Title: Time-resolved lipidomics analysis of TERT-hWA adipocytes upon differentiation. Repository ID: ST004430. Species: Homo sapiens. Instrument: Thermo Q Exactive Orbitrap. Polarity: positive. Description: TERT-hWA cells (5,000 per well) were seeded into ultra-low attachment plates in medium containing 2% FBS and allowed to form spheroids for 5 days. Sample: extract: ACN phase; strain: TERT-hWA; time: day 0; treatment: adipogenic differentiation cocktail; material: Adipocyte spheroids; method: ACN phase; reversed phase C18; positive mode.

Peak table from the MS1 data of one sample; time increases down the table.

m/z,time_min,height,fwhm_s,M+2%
312.2527,15.63,4.2e4,43,-
344.0350,15.67,4.7e4,82,-
640.8346,15.72,4.1e4,90,-
265.1049,15.72,3.6e4,32,-
342.3004,15.76,4.2e4,40,-
279.1210,15.76,4.0e4,24,-
830.8085,15.81,4.9e4,205,-
311.2207,15.81,4.3e4,72,-
431.2380,15.81,4.3e4,16,-
267.2319,15.81,3.8e4,29,-
453.3259,15.90,1.2e5,1903,-
326.2542,15.94,4.9e4,221,-
536.8036,15.94,4.1e4,37,-
304.2123,15.98,5.2e4,260,-
283.1754,15.98,4.4e4,64,-
295.9427,15.98,4.1e4,45,-
329.2302,16.03,5.9e4,434,-
368.4253,16.03,4.4e4,45,-
327.3818,16.07,4.2e4,159,-
330.2640,16.07,3.9e4,21,-
888.7656,16.07,3.9e4,24,-
378.3218,16.07,3.7e4,21,-
441.2107,16.12,3.4e4,16,-
276.1809,16.16,4.3e4,256,-
279.1802,16.16,4.0e4,24,-
309.2837,16.21,4.2e4,138,-
555.1773,16.21,3.8e4,48,-
344.2068,16.21,3.8e4,32,-
316.2122,16.25,5.3e4,509,-
765.5789,16.29,5.1e4,45,-
328.2483,16.29,4.5e4,66,-
272.9416,16.34,3.7e4,16,-
381.3412,16.38,4.1e4,64,-
431.2384,16.47,4.3e4,24,-
322.2956,16.47,4.1e4,19,-
267.2686,16.47,3.9e4,24,-
353.1938,16.47,3.9e4,40,-
338.2322,16.52,4.6e4,32,-
305.2521,16.52,4.4e4,40,-
312.2528,16.52,4.0e4,16,-
703.8677,16.52,3.5e4,24,-
647.5596,16.56,7.1e4,16,-
320.2435,16.56,4.7e4,53,-
429.3194,16.56,4.5e4,69,-
286.2745,16.56,4.5e4,13,-
563.3709,16.56,3.6e4,21,-
470.8125,16.65,4.7e4,119,-
536.8787,16.65,4.6e4,40,-
505.3648,16.65,4.2e4,37,-
342.3005,16.69,4.4e4,42,-
898.7972,16.69,3.6e4,21,-
268.1546,16.74,6.1e4,669,-
273.1390,16.74,5.8e4,311,-
400.9034,16.74,5.1e4,416,-
702.5371,16.74,4.3e4,11,-
267.2320,16.74,3.7e4,40,-
888.7676,16.78,4.1e4,16,-
341.1944,16.78,4.1e4,35,-
582.8628,16.78,4.0e4,27,-
489.8766,16.78,3.6e4,32,-
359.2544,16.83,4.1e4,16,-
448.3510,16.83,3.9e4,24,-
954.7566,16.83,3.7e4,37,-
432.9191,16.87,4.1e4,21,-
315.1497,16.87,3.9e4,21,-
377.2688,16.87,3.6e4,29,-
399.2503,16.91,5.3e4,402,-
439.8723,16.91,4.1e4,77,-
350.2177,16.91,4.1e4,37,-
920.3132,16.96,1.2e5,13,65
672.6274,16.96,7.3e4,11,-
650.6458,16.96,6.2e4,11,-
635.8801,16.96,4.4e4,111,-
429.3194,16.96,4.2e4,69,-
337.1625,17.00,4.4e4,109,-
495.8343,17.05,4.6e4,165,-
357.2040,17.05,3.9e4,26,-
341.1946,17.13,4.9e4,11,-
431.2386,17.13,4.7e4,53,-
721.5784,17.13,4.6e4,11,-
555.1775,17.13,4.1e4,27,-
302.2330,17.13,3.5e4,21,-
276.1809,17.18,4.8e4,61,-
448.2917,17.22,4.0e4,37,-
538.8007,17.27,3.8e4,29,-
421.8891,17.27,3.8e4,21,-
353.1574,17.31,4.6e4,85,-
556.9445,17.31,3.6e4,19,-
628.1944,17.35,4.3e4,37,-
350.2177,17.40,3.9e4,45,-
369.2981,17.40,3.4e4,21,-
538.1645,17.44,4.9e4,103,-
399.2002,17.44,4.2e4,45,-
368.4255,17.49,4.6e4,103,-
286.2744,17.49,4.5e4,106,-
379.2529,17.49,4.3e4,29,-
845.8002,17.49,4.2e4,69,-
298.2459,17.49,4.0e4,93,-
267.2686,17.58,4.2e4,29,-
378.3583,17.58,3.7e4,16,-
